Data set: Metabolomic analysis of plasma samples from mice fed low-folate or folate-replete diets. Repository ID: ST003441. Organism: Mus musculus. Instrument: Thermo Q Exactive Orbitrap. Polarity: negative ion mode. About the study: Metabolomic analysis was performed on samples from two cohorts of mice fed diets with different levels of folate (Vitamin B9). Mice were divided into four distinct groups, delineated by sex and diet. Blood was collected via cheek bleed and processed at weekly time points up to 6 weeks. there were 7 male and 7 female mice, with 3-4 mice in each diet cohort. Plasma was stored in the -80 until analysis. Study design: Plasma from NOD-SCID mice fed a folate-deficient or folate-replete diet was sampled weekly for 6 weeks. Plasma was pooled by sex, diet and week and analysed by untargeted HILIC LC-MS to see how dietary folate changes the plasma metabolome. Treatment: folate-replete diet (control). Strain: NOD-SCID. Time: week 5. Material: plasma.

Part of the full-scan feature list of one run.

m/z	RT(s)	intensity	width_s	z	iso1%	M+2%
717.728	1103	2.9e4	7	-	-	-
684.742	1103	2.8e4	15	-	-	-
697.731	1103	2.7e4	6	-	-	-
432.817	1104	3.0e5	25	-	-	-
472.810	1104	1.6e5	21	-	-	-
766.689	1104	6.4e4	11	-	-	-
140.940	1104	5.1e4	21	-	-	-
434.815	1104	4.3e4	24	-	-	-
888.628	1104	3.9e4	10	-	-	-
583.778	1104	3.7e4	8	-	-	-
652.734	1104	2.9e4	8	-	-	-
611.763	1104	2.9e4	10	-	-	-
994.593	1104	2.8e4	6	-	-	-
599.751	1104	2.8e4	10	-	-	-
158.951	1104	2.7e4	18	-	-	-
540.779	1104	2.7e4	18	-	-	-
156.953	1105	2.8e5	23	-	-	-
182.932	1105	2.2e5	19	-	-	-
200.943	1105	1.7e5	21	-	-	-
594.749	1105	6.4e4	19	-	-	-
477.812	1105	4.1e4	11	-	-	-
591.765	1105	3.9e4	10	-	-	-
486.798	1105	3.2e4	12	-	-	-
134.973	1105	2.9e4	7	-	-	-
371.848	1105	2.6e4	8	-	-	-
227.932	1105	2.5e4	17	-	-	-
660.722	1107	8.3e4	12	1	27	-
676.698	1107	5.9e4	17	-	-	-
782.662	1107	5.2e4	16	-	-	-
352.869	1107	3.7e4	19	-	-	-
304.870	1107	2.6e4	28	-	-	-
366.845	1108	3.0e5	31	-	-	-
488.783	1108	1.3e5	21	-	-	-
485.799	1108	5.3e4	11	-	-	-
610.725	1108	4.0e4	17	-	-	-
440.804	1108	3.4e4	17	-	-	-
490.781	1108	3.3e4	23	-	-	-
607.738	1108	3.0e4	7	-	-	-
784.660	1108	2.8e4	13	-	-	-
716.689	1108	2.7e4	11	-	-	-
172.926	1108	2.6e4	16	-	-	-
448.791	1109	2.2e5	23	1	9	22
139.976	1109	1.8e5	21	-	-	-
554.757	1109	1.0e5	19	-	-	-
74.968	1109	5.6e4	21	-	-	-
368.843	1109	5.0e4	28	-	-	-
493.786	1109	4.6e4	15	1	45	-
904.601	1109	3.0e4	18	-	-	-
474.807	1109	2.8e4	24	-	-	-
501.773	1109	2.8e4	18	-	-	-
548.748	1109	2.6e4	21	-	-	-
198.906	1110	1.1e5	17	-	-	-
504.757	1110	9.2e4	19	-	-	-
570.730	1110	7.7e4	18	-	-	-
344.824	1110	5.7e4	22	-	-	-
162.948	1110	5.2e4	19	-	-	-
586.704	1110	4.7e4	17	-	-	-
216.916	1110	3.9e4	16	-	-	-
692.671	1110	3.8e4	16	-	-	-
506.755	1110	3.7e4	13	-	-	-
400.791	1110	3.5e4	19	-	-	-
814.610	1110	3.1e4	16	-	-	-
97.984	1110	3.0e4	18	-	-	-
602.678	1110	2.6e4	12	-	-	-
276.854	1112	2.2e5	22	-	-	-
154.916	1112	1.5e5	15	-	-	-
398.793	1112	1.2e5	19	-	-	-
278.852	1112	5.3e4	22	-	-	-
236.862	1113	2.6e5	17	-	-	-
464.765	1113	1.4e5	19	-	-	-
125.900	1113	7.3e4	22	-	-	-
222.924	1113	7.0e4	25	-	-	-
292.828	1113	4.3e4	15	-	-	-
626.698	1113	3.7e4	13	-	-	-
320.844	1113	3.7e4	15	-	-	-
382.819	1114	2.1e5	24	1	5	22
222.886	1114	1.2e5	23	-	-	-
480.739	1114	6.4e4	16	-	-	-
238.860	1114	5.5e4	17	-	-	-
798.636	1114	4.3e4	17	-	-	-
342.827	1115	2.7e5	23	-	-	-
358.801	1115	1.1e5	17	-	-	-
262.878	1115	7.8e4	28	-	-	-
466.763	1115	4.3e4	19	-	-	-
154.063	1115	2.8e4	35	-	-	-
360.799	1115	2.7e4	19	-	-	-
520.731	1116	4.2e4	16	-	-	-
414.767	1116	3.4e4	16	-	-	-
235.122	1119	3.0e4	61	-	-	-
482.778	1121	2.6e4	27	-	-	-
145.099	1121	2.5e4	43	-	-	-
134.973	1124	2.6e4	5	-	-	-
80.965	1133	2.0e5	40	-	-	-
114.936	1135	3.5e4	8	-	-	-
262.904	1135	2.5e4	28	-	-	-
238.889	1136	3.2e4	54	-	-	-
125.900	1137	5.9e4	13	-	-	-
160.911	1139	5.1e4	41	-	-	-
158.909	1139	4.8e4	45	-	-	-
157.910	1142	3.6e4	31	-	-	-
94.993	1145	2.9e5	66	-	-	-
125.900	1148	5.0e4	23	-	-	-
114.936	1151	3.3e4	11	-	-	-
114.936	1156	3.9e4	12	-	-	-
115.077	1160	2.7e5	19	-	-	-
121.030	1183	3.0e5	36	-	-	-
114.937	1185	3.4e4	24	-	-	-
115.077	1190	2.4e5	8	-	-	-
